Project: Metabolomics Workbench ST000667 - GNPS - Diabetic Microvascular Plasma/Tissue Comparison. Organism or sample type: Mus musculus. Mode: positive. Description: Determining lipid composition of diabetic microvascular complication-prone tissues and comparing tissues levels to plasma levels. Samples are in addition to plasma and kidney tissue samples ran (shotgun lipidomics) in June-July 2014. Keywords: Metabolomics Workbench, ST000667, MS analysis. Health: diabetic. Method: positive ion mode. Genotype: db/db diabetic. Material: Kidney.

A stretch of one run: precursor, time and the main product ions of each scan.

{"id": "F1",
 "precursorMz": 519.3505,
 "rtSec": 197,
 "mass": [116.9689, 134.9767, 152.9897, 177.0290, 194.0480, 195.0352, 218.0511, 235.0777, 325.2762, 338.1990, 339.1970, 356.2154, 357.2203, 401.2461, 459.2355, 459.2945, 459.8133, 461.2968, 519.3485],
 "ab": [12, 6, 5, 5, 4, 100, 4, 95, 4, 5, 10, 4, 4, 6, 17, 6, 5, 70, 39]}

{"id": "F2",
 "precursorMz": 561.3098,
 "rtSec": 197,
 "mass": [217.0176, 367.2867, 501.1941, 501.2808, 561.3146],
 "ab": [100, 10, 12, 4, 33]}

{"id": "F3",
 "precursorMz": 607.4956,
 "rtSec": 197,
 "mass": [262.9740, 323.2251, 341.2383, 359.2447, 434.7494, 487.2245, 547.2522, 549.3215, 549.3787, 607.4966],
 "ab": [4, 100, 38, 4, 3, 15, 3, 5, 5, 85]}

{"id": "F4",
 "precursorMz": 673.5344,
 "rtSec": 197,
 "mass": [315.2269, 329.2419, 367.2833, 613.5055, 631.5172, 673.5278],
 "ab": [3, 100, 13, 19, 9, 66]}

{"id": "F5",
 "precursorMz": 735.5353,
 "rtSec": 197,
 "mass": [184.0762, 195.0349, 268.0748, 280.1911, 409.2408, 615.2103, 675.5068, 675.5280, 675.5571, 718.4381, 733.1409, 735.5342],
 "ab": [3, 1, 1, 1, 3, 2, 2, 10, 2, 2, 4, 100]}

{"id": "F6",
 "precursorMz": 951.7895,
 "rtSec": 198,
 "mass": [309.2098, 323.2289, 341.2369, 383.2497, 607.4937, 625.5061, 667.5195, 685.5361, 891.7503, 891.7902, 951.7892],
 "ab": [6, 6, 6, 4, 16, 3, 100, 3, 10, 14, 40]}

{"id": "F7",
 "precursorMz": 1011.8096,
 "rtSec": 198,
 "mass": [309.2072, 327.2251, 607.5192, 635.4924, 653.5052, 667.5192, 685.5227, 727.4524, 727.5292, 727.5694, 951.7011, 951.7955, 1011.8099],
 "ab": [4, 5, 4, 3, 4, 100, 8, 4, 7, 3, 4, 11, 86]}

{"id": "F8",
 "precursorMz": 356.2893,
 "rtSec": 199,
 "mass": [57.0792, 83.0864, 137.1357, 253.1446, 321.1912, 338.2140, 339.1912, 339.3293],
 "ab": [25, 5, 9, 11, 7, 21, 14, 100]}

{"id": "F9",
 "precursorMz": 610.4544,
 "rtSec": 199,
 "mass": [104.1103, 184.0745, 195.0331, 267.0045, 355.0718, 468.3269, 552.4059, 593.2991, 610.4611],
 "ab": [5, 11, 4, 4, 18, 6, 100, 7, 4]}

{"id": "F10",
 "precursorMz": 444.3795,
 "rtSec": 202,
 "mass": [59.0631, 85.1010, 165.0895, 171.1003, 250.1809, 310.2122, 315.1719, 323.2289, 324.2272, 341.2418, 342.2408, 384.2484, 402.2603, 426.3579, 427.3055, 427.3464, 444.3791],
 "ab": [59, 2, 3, 4, 14, 5, 3, 8, 37, 8, 15, 14, 4, 2, 6, 3, 100]}

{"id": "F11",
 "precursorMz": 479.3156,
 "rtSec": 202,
 "mass": [59.0638, 116.9702, 161.1354, 173.1337, 181.0926, 182.0549, 185.1241, 189.1698, 195.0397, 197.0806, 203.1042, 203.1797, 217.1997, 227.1782, 245.1359, 285.1295, 314.9825, 323.2167, 338.9728, 339.2847, 356.8496, 358.9382, 358.9633, 361.3279, 374.9835, 376.9771, 396.9843, 399.2607, 418.8823, 418.9303, 418.9655, 419.2640, 429.2782, 461.3192, 462.2875, 479.3167],
 "ab": [7, 3, 8, 3, 2, 2, 4, 3, 13, 31, 4, 4, 2, 6, 5, 4, 35, 6, 6, 8, 9, 7, 4, 14, 3, 2, 2, 8, 2, 3, 10, 2, 8, 7, 4, 100]}

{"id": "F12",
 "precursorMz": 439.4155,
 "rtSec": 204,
 "mass": [59.0626, 69.0737, 83.0841, 89.0619, 97.1023, 116.9707, 133.0825, 134.0838, 134.1042, 151.1417, 195.0297, 214.9552, 232.9687, 234.9156, 239.1503, 240.1469, 240.1542, 245.0974, 256.9578, 258.9639, 272.9786, 336.9557, 379.0104, 379.2178, 386.3320, 398.2438, 404.3320, 404.3689, 421.3995, 421.4183, 422.3520, 422.3624, 422.3898],
 "ab": [100, 4, 6, 29, 5, 5, 13, 5, 16, 9, 10, 62, 11, 18, 54, 23, 18, 4, 7, 7, 4, 4, 4, 31, 14, 9, 37, 5, 14, 9, 54, 30, 33]}

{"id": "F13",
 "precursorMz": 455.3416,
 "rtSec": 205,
 "mass": [59.0618, 149.0244, 199.1155, 232.9837, 234.1042, 261.1142, 274.9408, 293.0112, 332.8723, 334.9315, 334.9961, 335.0514, 351.0654, 352.0537, 368.9301, 372.9789, 394.9469, 394.9652, 394.9901, 395.0721, 395.1152, 411.1401, 437.3000, 437.4003, 455.3349],
 "ab": [8, 6, 1, 6, 2, 10, 4, 1, 1, 6, 3, 4, 6, 4, 10, 4, 3, 5, 4, 6, 3, 5, 3, 8, 100]}

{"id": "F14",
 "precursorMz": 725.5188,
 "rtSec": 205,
 "mass": [59.0636, 123.1230, 133.0825, 177.1067, 184.0690, 195.0321, 197.0725, 243.1536, 325.2662, 353.2112, 531.3776, 531.4303, 531.4546, 531.4735, 542.4323, 563.4551, 590.8625, 619.1982, 621.2104, 665.1918, 665.2245, 665.5266, 681.2230, 683.1804, 707.4678, 708.4799, 717.0018, 725.5178],
 "ab": [1, 1, 4, 4, 5, 6, 2, 1, 1, 2, 7, 3, 19, 4, 3, 3, 3, 3, 4, 1, 3, 5, 1, 3, 4, 3, 9, 100]}

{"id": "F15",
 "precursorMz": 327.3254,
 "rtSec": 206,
 "mass": [59.0585, 77.0414, 83.0807, 98.9858, 121.1031, 152.0664, 153.0672, 168.0567, 174.9945, 179.1776, 215.0201, 228.0940, 233.0266, 233.0406, 251.0441, 266.9725, 266.9979, 309.2705, 309.3102, 310.2802],
 "ab": [8, 12, 6, 11, 16, 58, 55, 9, 21, 9, 16, 13, 16, 33, 100, 6, 17, 25, 25, 6]}

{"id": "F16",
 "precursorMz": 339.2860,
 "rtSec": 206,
 "mass": [59.0628, 98.9759, 114.9594, 158.9949, 177.0073, 219.0181, 219.0422, 219.0694, 237.0337, 256.9615, 297.0910, 321.0002, 321.2643, 322.2867, 339.2868],
 "ab": [5, 24, 3, 47, 13, 13, 22, 3, 15, 14, 2, 7, 11, 7, 100]}

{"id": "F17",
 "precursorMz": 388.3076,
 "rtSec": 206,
 "mass": [57.0730, 83.0515, 97.0664, 101.0599, 111.0455, 115.0761, 129.0545, 147.0653, 239.2398, 241.1819, 259.1877, 297.2452, 309.2804, 353.3076, 371.2234, 371.3158],
 "ab": [7, 5, 19, 20, 25, 5, 78, 19, 14, 28, 33, 11, 5, 11, 12, 100]}

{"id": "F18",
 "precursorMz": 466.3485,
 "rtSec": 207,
 "mass": [59.0632, 149.0226, 207.0283, 209.0357, 223.0659, 224.0649, 225.0641, 227.0358, 341.0339, 343.0084, 408.2930, 421.9820, 431.0851, 431.1071, 449.1055, 449.4030, 466.3448],
 "ab": [49, 21, 12, 19, 50, 9, 83, 19, 21, 64, 35, 18, 82, 48, 100, 39, 79]}

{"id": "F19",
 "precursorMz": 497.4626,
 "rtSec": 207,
 "mass": [59.0621, 184.0722, 256.1608, 283.1775, 284.1918, 377.1730, 437.3265, 480.3797, 480.4005, 497.4567],
 "ab": [76, 23, 55, 86, 72, 22, 24, 12, 100, 25]}

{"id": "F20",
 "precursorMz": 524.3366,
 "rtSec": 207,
 "mass": [91.0564, 105.0340, 123.0402, 159.1276, 161.1305, 179.0694, 184.0740, 185.1394, 213.1575, 227.1711, 293.2321, 311.2338, 385.2820, 400.9832, 489.2981, 506.3791, 507.3183, 507.4295, 524.3377],
 "ab": [4, 6, 4, 9, 3, 49, 7, 4, 4, 6, 7, 16, 5, 3, 100, 11, 7, 7, 57]}

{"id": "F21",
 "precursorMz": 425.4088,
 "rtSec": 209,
 "mass": [59.0636, 67.0569, 89.0636, 109.0980, 125.1308, 133.0854, 149.0245, 149.1270, 155.1059, 172.9736, 195.0361, 239.0000, 239.1484, 240.1424, 240.1543, 278.9795, 320.9928, 321.0404, 321.0674, 364.9723, 365.0222, 365.2798, 365.3580, 389.3756, 407.3859, 408.3393, 411.2104, 425.4078],
 "ab": [98, 9, 11, 9, 13, 7, 67, 28, 11, 7, 12, 4, 79, 13, 29, 24, 35, 34, 15, 45, 5, 22, 22, 17, 87, 29, 11, 100]}

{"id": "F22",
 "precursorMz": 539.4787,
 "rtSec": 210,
 "mass": [59.0631, 59.0753, 148.0655, 195.0362, 217.0130, 217.0238, 217.0417, 281.0542, 283.0594, 392.9974, 435.2397, 479.1960, 479.2624, 479.2964, 479.3341, 504.4410, 521.4485, 522.3239, 522.4238, 522.4672, 539.4769],
 "ab": [14, 2, 1, 12, 7, 3, 2, 1, 1, 5, 5, 6, 1, 1, 5, 4, 4, 5, 7, 16, 100]}

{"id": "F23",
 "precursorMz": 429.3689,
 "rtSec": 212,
 "mass": [59.0624, 184.0823, 195.0336, 324.9398, 341.0222, 369.2759, 371.0586, 383.3266, 383.3365, 412.1624, 429.3731],
 "ab": [100, 4, 14, 4, 3, 5, 19, 5, 15, 3, 47]}

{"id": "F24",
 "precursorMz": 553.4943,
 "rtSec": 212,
 "mass": [59.0637, 152.1025, 182.1876, 184.0704, 195.0276, 217.0191, 359.2972, 359.3736, 412.3515, 432.9841, 451.2182, 457.4513, 518.4641, 553.4933],
 "ab": [22, 2, 2, 2, 3, 4, 2, 3, 2, 2, 2, 2, 3, 100]}

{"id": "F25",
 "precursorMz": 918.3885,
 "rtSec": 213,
 "mass": [689.2750, 731.0978, 767.2755, 783.2695, 783.2996, 807.2999, 807.3268, 901.3632, 918.3886],
 "ab": [9, 4, 11, 7, 17, 5, 26, 100, 49]}

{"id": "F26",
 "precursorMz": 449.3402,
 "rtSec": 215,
 "mass": [59.0624, 116.9656, 195.0379, 238.9498, 238.9604, 264.9249, 268.9463, 280.9732, 320.9328, 330.9614, 405.0201, 405.2644, 407.2870, 413.3806, 431.0300, 449.3366],
 "ab": [41, 2, 12, 6, 2, 2, 2, 4, 4, 4, 6, 3, 6, 2, 6, 100]}

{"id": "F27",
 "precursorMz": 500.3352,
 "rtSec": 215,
 "mass": [59.0624, 105.0329, 123.0423, 123.1143, 147.1169, 171.1164, 179.0695, 184.0690, 189.1228, 203.1815, 209.1165, 256.1660, 269.2316, 287.2364, 334.9414, 357.8951, 361.2648, 374.9503, 393.9654, 441.9958, 442.0091, 465.3042, 465.3551, 465.3869, 483.3103, 483.3675, 483.4247, 500.3312],
 "ab": [10, 14, 4, 4, 4, 6, 40, 4, 4, 9, 6, 6, 12, 22, 4, 3, 6, 4, 4, 6, 6, 100, 5, 7, 30, 4, 5, 55]}

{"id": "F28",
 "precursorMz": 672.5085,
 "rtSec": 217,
 "mass": [171.0986, 227.1301, 381.2232, 399.2395, 467.3739, 467.4014, 478.3030, 483.3641, 531.4053, 531.4506, 547.0074, 547.0281, 568.1868, 577.0676, 612.2991, 637.4622, 655.4894, 672.5074],
 "ab": [4, 16, 10, 35, 28, 1, 3, 32, 8, 2, 2, 5, 3, 3, 2, 46, 3, 100]}

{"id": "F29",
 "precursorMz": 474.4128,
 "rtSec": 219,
 "mass": [59.0582, 71.0867, 121.0955, 127.0754, 171.1021, 195.0361, 325.3083, 325.3275, 355.0753, 414.2599, 439.3386, 457.3642, 474.4145],
 "ab": [4, 3, 3, 7, 4, 7, 48, 14, 12, 10, 72, 13, 100]}

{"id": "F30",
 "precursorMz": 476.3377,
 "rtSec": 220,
 "mass": [105.0323, 119.0888, 123.0790, 179.0685, 195.0366, 337.2563, 337.2733, 346.9394, 420.2332, 441.2990, 476.3412],
 "ab": [11, 3, 4, 38, 3, 4, 26, 7, 6, 100, 6]}

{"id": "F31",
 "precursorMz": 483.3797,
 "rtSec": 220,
 "mass": [59.0636, 89.0609, 135.1201, 178.1157, 195.0343, 214.9955, 224.0630, 283.1713, 284.1672, 284.1851, 316.9467, 318.9531, 318.9846, 334.9421, 342.3217, 351.1767, 363.2609, 374.3611, 378.9560, 381.2685, 423.2227, 441.2790, 466.3754],
 "ab": [66, 5, 12, 7, 18, 11, 15, 75, 21, 47, 18, 9, 4, 9, 5, 9, 100, 19, 31, 49, 21, 11, 11]}

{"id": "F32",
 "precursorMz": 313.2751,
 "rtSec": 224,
 "mass": [59.0654, 91.0554, 118.0862, 149.0233, 205.0843, 239.2347, 278.2205, 296.2047, 296.2265, 296.3324],
 "ab": [6, 85, 5, 100, 34, 4, 6, 4, 8, 5]}

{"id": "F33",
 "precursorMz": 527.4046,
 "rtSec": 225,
 "mass": [59.0616, 85.1043, 89.0597, 124.0796, 133.0854, 159.1140, 177.1106, 195.0336, 221.1341, 253.1368, 265.1640, 327.1941, 328.2032, 341.3463, 369.2794, 384.2365, 392.7482, 403.3813, 415.0880, 416.0354, 421.2584, 432.0662, 459.2635, 469.2785, 503.3042, 510.3220, 510.3995, 510.4375, 518.8877, 525.7311, 527.4028],
 "ab": [10, 3, 9, 1, 10, 2, 8, 2, 3, 4, 2, 2, 2, 3, 2, 3, 1, 2, 1, 4, 1, 2, 1, 5, 2, 5, 9, 2, 43, 4, 100]}

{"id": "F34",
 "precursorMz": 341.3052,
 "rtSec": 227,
 "mass": [57.0738, 59.0650, 91.0561, 95.0878, 98.9760, 123.1220, 152.0529, 152.0634, 153.0710, 165.0628, 165.0727, 166.0784, 182.0733, 213.9970, 221.0132, 228.0931, 229.0420, 229.0542, 267.2320, 280.9050, 280.9428, 285.2861, 297.0290, 323.2951, 341.3073],
 "ab": [4, 20, 10, 5, 5, 9, 3, 22, 16, 13, 3, 10, 5, 4, 4, 16, 20, 4, 8, 13, 26, 4, 18, 19, 100]}

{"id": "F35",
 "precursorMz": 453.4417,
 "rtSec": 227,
 "mass": [59.0626, 89.0629, 217.0200, 252.1928, 259.0643, 400.3277, 435.3498, 436.3757, 453.4397],
 "ab": [75, 4, 4, 2, 8, 3, 5, 7, 100]}

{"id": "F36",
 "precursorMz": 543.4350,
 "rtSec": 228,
 "mass": [59.0631, 195.0392, 217.0196, 336.2798, 363.2578, 381.2697, 381.2889, 389.2278, 399.2780, 419.2366, 423.2800, 423.2935, 437.2704, 483.3090, 508.3947, 543.4348],
 "ab": [30, 26, 9, 9, 100, 42, 6, 3, 6, 7, 68, 22, 13, 14, 11, 100]}

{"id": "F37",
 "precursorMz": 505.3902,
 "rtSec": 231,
 "mass": [195.0397, 445.2644, 496.8712],
 "ab": [10, 47, 100]}

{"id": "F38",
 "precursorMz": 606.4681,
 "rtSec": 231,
 "mass": [59.0544, 115.1083, 184.0683, 217.0113, 231.1988, 233.1795, 465.3603, 588.5201, 606.4681],
 "ab": [11, 4, 5, 2, 6, 6, 6, 13, 100]}

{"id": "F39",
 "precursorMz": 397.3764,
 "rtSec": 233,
 "mass": [59.0625, 83.0883, 98.9759, 100.1207, 101.0606, 111.1170, 123.1164, 149.0236, 150.0310, 165.1601, 216.9517, 229.1217, 234.9592, 250.9950, 256.9671, 274.9546, 274.9766, 276.9709, 277.0293, 295.0425, 316.9896, 320.2975, 336.9425, 336.9762, 337.0500, 337.0694, 337.0876, 337.3299, 379.2794, 380.2104],
 "ab": [100, 3, 7, 7, 3, 7, 4, 36, 45, 9, 57, 22, 25, 5, 97, 9, 46, 18, 32, 14, 6, 6, 3, 9, 6, 9, 10, 6, 10, 28]}

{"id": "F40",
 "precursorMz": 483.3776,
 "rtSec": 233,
 "mass": [59.0622, 89.0612, 133.0814, 133.0933, 155.0995, 177.1139, 178.1154, 195.0348, 214.9851, 240.1826, 274.8890, 283.1624, 283.1807, 284.1788, 296.9498, 340.2112, 349.2429, 363.2465, 363.2640, 367.2422, 381.2670, 399.2708, 423.0566, 423.2734, 423.3005, 423.3324, 441.2768, 441.2982, 448.4193, 466.3716, 474.8646],
 "ab": [57, 37, 10, 15, 16, 28, 8, 22, 30, 20, 5, 11, 21, 94, 16, 41, 12, 50, 62, 10, 100, 21, 26, 28, 39, 13, 20, 40, 13, 55, 75]}
